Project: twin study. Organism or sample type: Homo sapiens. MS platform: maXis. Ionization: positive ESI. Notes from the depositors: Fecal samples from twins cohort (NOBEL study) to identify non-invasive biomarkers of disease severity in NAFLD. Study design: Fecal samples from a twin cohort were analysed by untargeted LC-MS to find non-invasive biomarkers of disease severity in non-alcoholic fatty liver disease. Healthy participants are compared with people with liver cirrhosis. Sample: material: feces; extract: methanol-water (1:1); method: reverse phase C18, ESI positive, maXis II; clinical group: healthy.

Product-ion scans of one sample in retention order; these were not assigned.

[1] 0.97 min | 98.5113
strong [> 25 %]:
87.0021

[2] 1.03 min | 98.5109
strong [> 25 %]:
80.6746, 80.9768

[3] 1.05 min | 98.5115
strong [> 25 %]:
87.0017, 94.0264, 96.0086
weak [≤ 25 %]:
77.9975, 80.9709, 90.9476

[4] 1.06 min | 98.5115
strong [> 25 %]:
87.0029, 96.0105

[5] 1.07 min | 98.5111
strong [> 25 %]:
87.0030, 96.0067, 96.5419, 98.5099

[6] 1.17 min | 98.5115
strong [> 25 %]:
76.9639, 80.9729

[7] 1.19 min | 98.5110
strong [> 25 %]:
87.0019, 96.0088

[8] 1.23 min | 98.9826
strong [> 25 %]:
87.0041, 98.9825
weak [≤ 25 %]:
96.5100

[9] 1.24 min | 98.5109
strong [> 25 %]:
95.0110, 95.5098, 96.0058, 96.5073

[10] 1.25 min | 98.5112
strong [> 25 %]:
81.0179, 87.0040, 88.0061, 96.0036

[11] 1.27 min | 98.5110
strong [> 25 %]:
87.0023, 96.0091, 96.5096, 96.5337, 98.5100

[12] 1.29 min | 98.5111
strong [> 25 %]:
87.0026, 87.5057, 98.5130
weak [≤ 25 %]:
80.9786

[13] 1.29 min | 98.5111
strong [> 25 %]:
80.9696, 86.9813, 87.0038, 88.0255

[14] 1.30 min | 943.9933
strong [> 25 %]:
943.9874
weak [≤ 25 %]:
83.0192, 406.9957, 455.8639, 480.2831, 508.6772, 511.8307, 539.8113, 551.5156, 552.7689, 583.6023, 636.7661, 657.4470, 661.7578, 676.8596, 677.7563, 753.9105, 764.9230

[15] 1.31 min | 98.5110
strong [> 25 %]:
87.0009, 96.0098, 96.5115, 98.5106
weak [≤ 25 %]:
89.5056

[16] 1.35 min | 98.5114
strong [> 25 %]:
87.0034, 95.0454, 96.0092

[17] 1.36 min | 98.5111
strong [> 25 %]:
80.9699, 87.0035, 96.0094

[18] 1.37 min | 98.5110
strong [> 25 %]:
80.9719, 83.0124, 96.0083

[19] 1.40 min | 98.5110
strong [> 25 %]:
79.0162, 82.0122, 86.0297, 87.0034, 96.0084

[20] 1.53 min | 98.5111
strong [> 25 %]:
87.0007, 96.0082, 96.0357

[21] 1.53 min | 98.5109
strong [> 25 %]:
86.0045, 86.9966, 96.5278, 98.5110

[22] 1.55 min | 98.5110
strong [> 25 %]:
80.9734, 87.0038, 96.0086

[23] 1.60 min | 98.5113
strong [> 25 %]:
80.9738, 82.0139, 87.0028, 96.0082

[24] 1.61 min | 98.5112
strong [> 25 %]:
87.0082, 96.0061

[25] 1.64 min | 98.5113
strong [> 25 %]:
86.9982, 98.5091
weak [≤ 25 %]:
80.9733

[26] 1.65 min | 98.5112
strong [> 25 %]:
87.0047, 96.0079
weak [≤ 25 %]:
82.0121

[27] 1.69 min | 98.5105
strong [> 25 %]:
87.0024, 95.0315, 96.0087
weak [≤ 25 %]:
90.9468

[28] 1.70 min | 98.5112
strong [> 25 %]:
86.0064, 87.0021, 96.0104

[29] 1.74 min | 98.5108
strong [> 25 %]:
80.9677, 87.0037, 97.0084

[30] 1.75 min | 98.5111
strong [> 25 %]:
87.0230, 96.0118

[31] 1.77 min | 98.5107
strong [> 25 %]:
87.0052, 87.9957, 98.5125
weak [≤ 25 %]:
96.5082

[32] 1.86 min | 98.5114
strong [> 25 %]:
80.9728, 96.0069

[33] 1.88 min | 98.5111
strong [> 25 %]:
87.0040, 96.0111
weak [≤ 25 %]:
80.9734

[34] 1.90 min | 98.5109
strong [> 25 %]:
87.0023
weak [≤ 25 %]:
88.0010, 96.0078

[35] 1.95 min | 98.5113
strong [> 25 %]:
87.0019, 87.1713
weak [≤ 25 %]:
96.5085

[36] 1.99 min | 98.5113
strong [> 25 %]:
79.0162, 80.9746, 86.0031, 87.0030

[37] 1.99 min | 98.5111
strong [> 25 %]:
85.0171, 86.9358, 87.0025, 97.0093

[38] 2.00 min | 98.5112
strong [> 25 %]:
82.0664, 87.0055, 88.0200, 96.0054, 96.9926

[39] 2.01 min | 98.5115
strong [> 25 %]:
96.0108

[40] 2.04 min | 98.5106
strong [> 25 %]:
77.9976, 87.0022, 96.0054

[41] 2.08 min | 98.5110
strong [> 25 %]:
87.5253

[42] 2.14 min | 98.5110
strong [> 25 %]:
86.9920, 87.0034, 96.0060

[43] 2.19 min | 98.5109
strong [> 25 %]:
80.9726, 87.0000, 87.0785, 95.0112, 96.0079

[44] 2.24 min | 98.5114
strong [> 25 %]:
86.9986, 90.9462, 96.0065

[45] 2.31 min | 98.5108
strong [> 25 %]:
86.0068, 87.0038, 96.0101

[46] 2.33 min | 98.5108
strong [> 25 %]:
87.0048, 88.9503, 96.0084
weak [≤ 25 %]:
76.0147

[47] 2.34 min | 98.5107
strong [> 25 %]:
77.9978, 87.0021, 96.0105

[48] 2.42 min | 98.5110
strong [> 25 %]:
80.9716, 87.0082, 96.0098, 97.0098

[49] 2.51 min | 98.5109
strong [> 25 %]:
86.0096, 87.0039, 88.0210, 96.0112

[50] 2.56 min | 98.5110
strong [> 25 %]:
87.0011, 96.0090, 97.0072
weak [≤ 25 %]:
78.0014

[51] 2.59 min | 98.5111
strong [> 25 %]:
77.9980, 87.0021, 95.5044
weak [≤ 25 %]:
86.5042, 98.5114

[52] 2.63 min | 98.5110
strong [> 25 %]:
87.0044
weak [≤ 25 %]:
79.0157, 88.0224

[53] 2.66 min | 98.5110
strong [> 25 %]:
87.0030, 96.0091

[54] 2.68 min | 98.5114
strong [> 25 %]:
87.0023, 96.0100
weak [≤ 25 %]:
79.9829

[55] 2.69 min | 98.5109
strong [> 25 %]:
86.0084, 87.0031, 95.0088
weak [≤ 25 %]:
80.9731

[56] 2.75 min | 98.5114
strong [> 25 %]:
87.0028
weak [≤ 25 %]:
77.9942

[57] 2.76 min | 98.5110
strong [> 25 %]:
85.0217, 87.0011, 96.0097

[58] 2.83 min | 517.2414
strong [> 25 %]:
517.2438
weak [≤ 25 %]:
83.0853, 102.0540, 120.0795, 129.0965, 147.0948, 195.1221, 237.0574, 241.1333, 255.1712, 271.9543, 400.7174, 401.6955, 419.2600, 426.0769, 452.1547, 497.2737, 497.3037

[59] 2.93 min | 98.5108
strong [> 25 %]:
80.9744, 86.5074, 89.5047, 95.0112

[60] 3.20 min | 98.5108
strong [> 25 %]:
87.0043, 90.9456, 96.0117

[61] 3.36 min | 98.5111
strong [> 25 %]:
82.0130, 87.0046, 96.0061

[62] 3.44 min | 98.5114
strong [> 25 %]:
87.0040, 96.0074
weak [≤ 25 %]:
80.9742, 88.0221, 88.9480, 96.9991

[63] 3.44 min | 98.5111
strong [> 25 %]:
77.9988, 87.0016, 90.9468, 95.0115, 96.0085, 97.0067

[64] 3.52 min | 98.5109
strong [> 25 %]:
80.9680, 86.0053, 87.0041, 96.0071

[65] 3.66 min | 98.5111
strong [> 25 %]:
87.0020, 90.9460, 96.0042

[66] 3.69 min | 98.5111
strong [> 25 %]:
86.0066, 87.0038, 96.0096
weak [≤ 25 %]:
77.9972, 79.1061

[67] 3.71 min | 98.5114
strong [> 25 %]:
87.0026, 92.9899
weak [≤ 25 %]:
82.9931, 90.9498

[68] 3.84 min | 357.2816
strong [> 25 %]:
357.2802
weak [≤ 25 %]:
81.0674, 95.0911, 135.1163, 163.1474, 170.9089, 189.0773, 189.1630, 253.1838, 261.1873, 278.9191, 297.8922, 304.9256, 318.7224, 321.2567, 339.2764, 349.9014, 355.2946

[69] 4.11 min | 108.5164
strong [> 25 %]:
87.0029, 96.0087
weak [≤ 25 %]:
86.0271, 95.0146, 98.0107, 105.0375

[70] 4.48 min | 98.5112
strong [> 25 %]:
87.0009, 88.0029, 96.0092
weak [≤ 25 %]:
90.9429

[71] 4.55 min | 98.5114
strong [> 25 %]:
87.0021
weak [≤ 25 %]:
96.0089

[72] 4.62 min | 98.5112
strong [> 25 %]:
80.9712, 87.0047, 96.0077

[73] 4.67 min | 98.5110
strong [> 25 %]:
87.0026, 96.0075
weak [≤ 25 %]:
82.0146

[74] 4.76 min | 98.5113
strong [> 25 %]:
80.0081, 86.9303, 87.0022, 96.0094
